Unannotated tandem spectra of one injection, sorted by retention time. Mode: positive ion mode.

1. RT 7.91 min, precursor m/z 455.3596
247.152 100
136.123 90
239.239 89
199.131 81
167.101 80
453.375 78
453.333 76
243.193 72
148.115 70
251.124 70

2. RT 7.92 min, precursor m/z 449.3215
449.321 100
447.291 10
137.093 10
165.089 9
447.344 9
387.299 7
215.143 7
219.013 7
353.267 6
193.108 6

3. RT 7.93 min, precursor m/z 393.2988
351.295 100
123.114 88
243.217 86
95.082 85
158.104 82
133.103 81
177.160 81
97.102 79
93.068 73
391.131 71

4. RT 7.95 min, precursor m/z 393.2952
393.291 100
149.027 23
201.162 21
231.204 16
141.091 13
161.137 13
199.147 13
257.229 13
159.121 12
217.039 11

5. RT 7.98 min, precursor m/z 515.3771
515.373 100
395.325 37
513.363 33
216.130 28
275.156 28
97.105 27
381.269 27
107.088 26
138.101 25
269.191 24

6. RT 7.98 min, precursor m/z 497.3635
265.248 100
399.293 80
339.289 77
229.145 72
217.143 69
219.042 67
183.095 64
127.083 63
481.367 63
382.290 58

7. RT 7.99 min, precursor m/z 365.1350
365.132 100
121.103 16
219.210 16
255.209 13
283.233 11
237.102 10
100.119 4

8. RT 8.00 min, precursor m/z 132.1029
121.968 100
103.949 12
99.059 5

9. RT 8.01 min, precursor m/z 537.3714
537.377 100
219.133 33
535.362 30
439.319 30
242.984 25
181.083 25
522.399 22
226.026 22
211.100 19
343.220 19

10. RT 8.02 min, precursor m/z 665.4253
665.421 100
117.090 59
663.419 53
663.463 47
230.141 37
234.111 34
325.174 34
269.055 31
393.210 28
477.340 28

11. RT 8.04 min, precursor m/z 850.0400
807.994 100
850.043 51
809.009 18
675.977 16
847.558 14
227.914 8
563.959 8
97.064 8
847.473 8
292.054 8

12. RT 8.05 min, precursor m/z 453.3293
451.352 100
241.197 96
203.181 95
391.334 77
201.164 61
215.180 57
136.122 49
177.164 48
255.209 47
217.192 46

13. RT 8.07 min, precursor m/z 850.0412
808.004 100
850.052 44
808.995 19
847.555 13
339.956 13
563.959 12
847.517 12
463.392 11
259.173 10
359.943 9

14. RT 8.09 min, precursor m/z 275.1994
215.175 100
275.196 85
216.184 22
232.019 15
95.087 15
192.134 11

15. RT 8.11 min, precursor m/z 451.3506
451.355 100
449.316 22
95.046 20
197.096 20
177.099 20
197.122 19
189.159 18
161.136 17
201.162 17
149.123 16

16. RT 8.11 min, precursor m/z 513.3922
203.178 100
513.387 89
191.179 70
453.366 54
189.163 52
261.182 30
393.350 30
161.128 28
263.201 21
163.144 18

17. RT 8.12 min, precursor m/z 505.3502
505.347 100
503.369 7
502.396 7
503.292 7
461.350 6
503.326 5
203.185 5
275.172 4
483.339 4
457.337 4

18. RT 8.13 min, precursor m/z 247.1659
124.084 100
206.137 10
227.996 6

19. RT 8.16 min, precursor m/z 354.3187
331.299 100
354.323 74
332.312 29
245.223 25
283.216 21
313.294 21
101.037 19
97.041 19
215.115 19
131.088 18

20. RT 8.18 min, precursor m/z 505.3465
505.348 100
503.398 3
503.361 3
489.359 3
293.204 3
313.251 2
503.287 2
207.099 2
217.205 2
95.084 2

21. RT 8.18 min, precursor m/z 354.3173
331.299 100
354.321 70
313.296 23
325.265 16
230.134 13
241.216 13
231.140 12
251.272 12
332.302 12
147.077 12

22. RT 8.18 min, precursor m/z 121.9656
121.965 100
103.956 21

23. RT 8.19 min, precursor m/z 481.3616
481.358 100
403.329 18
478.361 18
109.064 18
207.136 18
251.241 16
405.290 16
195.008 15
189.124 15
465.359 15

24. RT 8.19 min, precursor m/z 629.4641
373.225 100
355.217 54
213.112 51
469.359 37
611.449 36
245.136 33
627.451 32
313.278 30
629.458 30
455.366 28

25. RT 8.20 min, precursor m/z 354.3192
331.297 100
332.298 37
313.293 19
117.073 18
99.066 15
139.154 14
213.043 13
352.255 13
239.139 12
215.180 12

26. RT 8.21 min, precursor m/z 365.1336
365.130 100
349.356 26
240.244 19
194.083 15
109.054 15
183.206 15
306.210 15
83.085 15
363.239 13
363.138 9

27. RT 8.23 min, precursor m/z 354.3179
331.298 100
354.320 60
313.272 18
135.082 18
165.081 17
189.085 17
86.105 16
177.119 14
332.324 13
295.262 13

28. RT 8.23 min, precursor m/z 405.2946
405.299 100
358.999 12
149.059 10
151.092 10
403.274 8
203.178 8
277.146 8
249.072 5
403.308 4
287.117 3

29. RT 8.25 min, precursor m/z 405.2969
405.297 100
311.288 9
149.066 8
163.071 8
389.222 8
217.191 8
347.169 8
223.117 7
203.185 6
403.357 6

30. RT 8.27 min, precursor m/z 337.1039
337.107 100
335.210 12
335.184 11
291.274 10
321.309 9
123.036 9
233.890 9
298.307 9
166.169 8
193.085 8

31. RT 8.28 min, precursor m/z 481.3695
479.351 100
197.131 95
135.084 94
184.077 84
230.197 79
231.156 66
320.218 65
251.176 63
195.094 60
429.171 57

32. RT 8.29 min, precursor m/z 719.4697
719.471 100
716.462 16
717.466 16
337.105 15
421.251 14
431.272 13
197.118 12
505.344 12
161.094 12
483.352 12

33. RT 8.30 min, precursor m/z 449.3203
434.364 100
240.150 97
307.228 90
235.132 88
349.277 84
404.361 84
163.104 78
121.100 76
447.165 68
447.268 63

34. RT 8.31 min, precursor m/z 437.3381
435.268 100
177.127 99
157.099 94
234.201 90
205.163 80
271.207 80
223.101 78
377.288 77
301.211 73
368.285 70

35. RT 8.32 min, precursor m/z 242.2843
242.284 100
225.113 11

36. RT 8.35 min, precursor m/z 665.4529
665.462 100
663.467 13
663.495 10
227.126 8
645.455 8
251.237 8
649.486 7
453.364 7
662.436 7
347.174 6

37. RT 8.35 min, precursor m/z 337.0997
95.084 100
123.119 93
253.128 89
335.346 86
320.281 81
298.311 78
223.096 74
265.146 65
289.256 50
335.221 45

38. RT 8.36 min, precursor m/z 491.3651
491.368 100
489.359 31
235.133 22
133.089 14
355.207 11
109.101 11
452.384 9
192.104 8
249.160 7
263.231 6

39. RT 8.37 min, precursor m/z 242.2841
242.281 100
85.105 14
201.086 11
93.079 4

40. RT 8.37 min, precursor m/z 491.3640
491.357 100
235.128 58
489.341 27
189.092 15
208.094 11
475.379 11
428.177 10
163.069 10
245.215 10
235.189 10

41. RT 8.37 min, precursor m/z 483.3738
483.380 100
481.362 36
191.100 13
135.079 8
209.114 8
445.334 8
179.178 7
467.366 7
481.258 7
421.314 6

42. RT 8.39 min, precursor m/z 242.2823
203.088 100

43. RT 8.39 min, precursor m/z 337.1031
337.099 100
123.118 24
95.086 17
261.120 17
109.060 15
335.178 15
335.208 14
107.082 14
268.262 12
279.124 12

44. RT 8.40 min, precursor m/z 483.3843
483.377 100
481.360 38
211.130 25
195.141 22
463.319 13
193.125 13
99.044 12
209.109 12
123.042 11
237.108 11

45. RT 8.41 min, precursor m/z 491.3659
489.352 100
233.113 32
491.366 24
234.116 5
235.127 3
189.088 2

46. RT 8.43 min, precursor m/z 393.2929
393.290 100
149.023 41
167.033 18
279.157 12
105.074 11
233.239 10
135.119 9
171.110 8
151.019 8
133.111 8

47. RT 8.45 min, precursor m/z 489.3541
233.112 100
489.347 90
235.122 22
234.127 12
487.332 11
451.397 10
101.069 9
161.093 8
99.039 8
400.304 8

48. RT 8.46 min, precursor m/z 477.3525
477.357 100
475.341 38
185.080 19
215.177 18
192.137 16
213.185 16
125.055 16
219.140 15
177.090 13
109.061 12

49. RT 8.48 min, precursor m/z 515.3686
233.112 100
261.145 43
513.344 32
234.117 27
213.136 25
512.401 23
165.135 21
193.129 18
275.147 18
259.151 17

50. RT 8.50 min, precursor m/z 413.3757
395.372 100
159.115 79
258.043 43
248.255 42
176.146 42
97.104 40
396.387 40
287.233 39
177.128 37
163.147 37

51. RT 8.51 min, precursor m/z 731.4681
731.473 100
729.550 17
729.504 12
543.370 11
363.210 10
163.068 10
431.238 10
433.296 10
589.347 10
399.242 10

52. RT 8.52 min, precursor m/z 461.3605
461.358 100
205.118 52
443.385 28
443.419 25
167.139 23
94.074 21
97.065 17
256.213 16
346.208 16
270.205 15

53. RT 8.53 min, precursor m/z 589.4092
589.406 100
175.137 12
587.400 10
305.148 9
117.087 7
96.051 7
98.072 7
202.122 7
310.314 7
308.219 7

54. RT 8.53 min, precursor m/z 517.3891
515.368 100
517.385 100
233.106 88
261.150 56
235.125 46
285.221 32
181.085 31
95.085 29
193.119 29
262.150 26

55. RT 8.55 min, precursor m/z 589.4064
587.414 100
334.173 68
239.094 57
308.195 53
307.187 51
242.301 48
279.111 45
260.175 44
303.122 44
369.289 44

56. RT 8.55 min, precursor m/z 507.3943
507.398 100
223.134 20
504.397 17
505.380 17
179.101 16
97.107 15
169.098 14
205.150 13
175.102 11
364.165 11

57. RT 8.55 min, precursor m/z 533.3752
533.382 100
531.370 14
147.040 10
219.021 10
407.323 9
155.105 8
193.117 8
201.132 8
327.133 7
277.163 7

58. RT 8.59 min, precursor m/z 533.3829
533.381 100
531.363 16
277.144 10
289.200 7
282.279 7
173.130 6
206.122 6
262.253 6
280.270 6
251.163 6

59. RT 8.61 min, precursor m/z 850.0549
808.000 100
850.051 29
675.966 11
808.980 8
655.995 8
543.949 7
810.007 5
523.958 5
333.202 5
533.416 5

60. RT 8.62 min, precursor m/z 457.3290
457.336 100
201.089 39
166.130 15
401.073 14
438.314 10
455.227 8
455.445 8
443.368 7
304.304 5
176.075 3

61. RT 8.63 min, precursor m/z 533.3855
533.381 100
531.390 5
186.142 5
530.364 5
219.142 4
262.254 4
261.188 4
478.383 4
249.081 4
417.350 4

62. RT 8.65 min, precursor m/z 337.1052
303.302 100
137.134 74
254.191 67
240.235 63
226.219 60
319.231 60
93.068 50
335.225 50
254.231 45
165.162 43

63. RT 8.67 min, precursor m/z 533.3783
533.381 100
531.357 30
89.062 23
309.018 22
277.171 20
175.134 19
530.366 19
447.328 16
321.191 16
106.074 14

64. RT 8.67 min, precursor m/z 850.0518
808.002 100
850.045 50
809.008 31
675.971 14
847.551 13
285.222 9
344.921 9
388.983 8
320.932 7
159.113 7

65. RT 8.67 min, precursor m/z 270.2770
270.276 100
205.115 19
254.222 17
185.150 13
230.138 12
252.206 12
236.096 11
268.259 9

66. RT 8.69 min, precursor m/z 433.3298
433.335 100
185.112 34
135.065 33
431.252 31
149.058 23
197.006 23
284.234 23
187.151 20
237.146 20
241.195 19

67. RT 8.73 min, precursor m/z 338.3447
338.345 100
303.300 12
123.046 12
179.015 11
100.073 11
112.087 10
185.000 9
267.269 8
277.165 8
233.230 7

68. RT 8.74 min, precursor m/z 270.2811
253.160 100
156.112 95
139.112 75
125.089 70
175.143 68
268.251 67
181.847 44

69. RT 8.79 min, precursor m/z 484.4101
484.407 100
441.291 31
224.140 25
426.387 25
153.120 22
199.204 21
231.105 21
85.095 18
448.482 18
231.211 16

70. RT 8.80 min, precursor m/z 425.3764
217.191 100
195.114 92
135.121 92
408.357 92
423.248 85
123.082 84
229.188 84
83.047 78
175.145 71
191.174 71

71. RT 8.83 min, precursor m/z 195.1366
195.140 100
167.068 26
134.104 25
177.128 15
135.116 12

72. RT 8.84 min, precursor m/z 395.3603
393.341 100
395.364 79
393.291 73
139.110 54
121.099 49
195.122 29
177.112 27
241.196 26
393.205 25
81.075 24

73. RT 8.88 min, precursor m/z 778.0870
693.988 100
775.531 60
736.035 47
778.094 37
776.580 34
481.320 21
337.942 20
135.113 19
694.995 19
429.958 17

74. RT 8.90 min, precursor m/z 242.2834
242.282 100
223.210 11
200.200 9
183.966 4

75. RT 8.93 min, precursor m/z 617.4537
411.362 100
615.431 92
429.371 74
189.108 45
307.147 44
393.342 43
243.131 39
228.132 38
235.134 34
201.137 32

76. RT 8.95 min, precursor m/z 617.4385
617.443 100
409.342 34
178.138 17
393.359 17
300.283 16
411.357 16
321.246 16
357.231 15
157.118 15
223.140 14

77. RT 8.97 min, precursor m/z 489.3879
489.391 100
487.371 19
487.397 15
205.113 13
159.116 12
226.212 12
487.316 11
315.196 10
237.228 9
472.413 9

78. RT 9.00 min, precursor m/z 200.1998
200.198 100
156.988 18
130.967 13

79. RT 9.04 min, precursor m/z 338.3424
338.346 100
163.142 17
184.167 17
128.088 17
201.088 16
99.039 15
100.070 15
140.120 15
303.307 15
321.260 15

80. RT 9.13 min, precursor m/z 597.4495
411.363 100
412.362 74
597.448 36
295.189 24
310.316 21
128.066 18
313.266 18
97.104 17
287.182 17
413.370 16

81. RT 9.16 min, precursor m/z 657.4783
411.359 100
401.229 69
657.470 54
412.363 48
400.241 18
413.372 17
375.243 16
261.167 14
275.215 12
223.168 11

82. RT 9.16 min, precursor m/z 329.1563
329.155 100
270.279 29
193.121 22
268.162 18
309.203 16
229.109 15
327.244 14
273.184 12
195.092 11
283.300 11

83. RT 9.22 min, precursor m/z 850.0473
808.002 100
850.050 24
175.132 17
675.978 12
808.997 9
291.214 5
583.974 5
234.964 5
117.091 5
349.268 5

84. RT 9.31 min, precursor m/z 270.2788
270.278 100
182.128 24

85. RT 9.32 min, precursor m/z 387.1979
387.198 100
385.256 32
327.141 14
341.197 14
385.214 11
120.088 11
385.301 11
150.038 10
385.328 9
223.060 8

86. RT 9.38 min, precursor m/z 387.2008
341.179 100
166.139 98
135.077 78
121.098 61
342.202 59
159.120 57
385.266 50
385.242 48
385.180 30
385.336 25

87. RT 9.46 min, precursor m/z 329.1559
329.154 100
309.199 40
327.021 28
311.292 24
299.250 23
111.077 21
121.067 20
281.169 16

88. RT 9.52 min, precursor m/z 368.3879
368.389 100
291.315 13
87.042 9
291.165 9
311.252 7
350.211 5
310.228 4
352.187 4
115.035 3

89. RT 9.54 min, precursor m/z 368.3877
117.096 100
311.179 60
243.028 59
181.093 48
366.300 42
249.220 36
213.144 13

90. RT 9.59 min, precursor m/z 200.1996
200.198 100
181.116 3

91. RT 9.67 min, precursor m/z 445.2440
93.071 100
443.309 74
82.987 65
307.182 63
113.063 57
123.037 54
175.141 54
257.151 51
237.149 49
267.157 49

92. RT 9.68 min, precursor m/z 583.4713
395.368 100
411.359 86
581.469 83
413.376 70
396.369 62
397.376 33
583.472 33
414.390 27
581.515 23
255.208 23

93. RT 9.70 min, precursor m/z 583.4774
395.362 100
411.359 78
413.378 55
412.362 38
396.366 29
583.472 29
581.474 28
171.101 20
167.107 18
173.136 17

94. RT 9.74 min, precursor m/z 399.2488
299.163 100
300.162 74
301.168 52
329.108 52
199.075 52
305.117 50
311.161 47
285.212 45
169.084 42
357.197 30

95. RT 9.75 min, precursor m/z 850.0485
807.994 100
850.045 44
809.000 20
675.981 10
543.966 8
245.939 5
810.012 4
431.941 4
471.959 4
676.973 4

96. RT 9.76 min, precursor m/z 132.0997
121.962 100
132.099 59
91.061 20

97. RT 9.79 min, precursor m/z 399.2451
199.072 100
299.160 87
95.092 65
146.107 60
143.008 58
176.072 49
363.258 49
217.253 45
310.133 45
293.142 44

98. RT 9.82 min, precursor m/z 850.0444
808.000 100
850.044 48
809.006 27
675.986 19
563.970 13
117.090 7
431.951 7
655.972 6
320.922 5
299.928 5

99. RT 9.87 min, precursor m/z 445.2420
443.330 100
443.361 90
443.293 78
277.187 77
173.135 72
443.232 64
82.990 59
127.077 56
141.088 56
360.024 48

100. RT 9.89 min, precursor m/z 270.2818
169.118 100
175.111 100
253.081 98
268.269 96
95.082 74

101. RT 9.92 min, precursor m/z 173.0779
148.974 100
158.978 49
159.078 31

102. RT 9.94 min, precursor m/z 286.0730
227.032 100
204.024 79
286.069 67
206.016 41
229.032 38
228.038 34
205.017 30
181.009 21
226.035 20
214.013 18

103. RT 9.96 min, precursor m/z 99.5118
88.003 100
98.006 97
92.949 77
82.938 41

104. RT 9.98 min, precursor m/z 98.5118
88.002 100
87.007 81
97.010 67
96.008 54
92.946 37

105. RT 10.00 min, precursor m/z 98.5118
87.003 100
97.008 75
81.937 65
90.947 46
78.000 30

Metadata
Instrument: maXis
Run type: blank
Study: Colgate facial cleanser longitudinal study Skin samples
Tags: Facial cleanser, skin, temporal
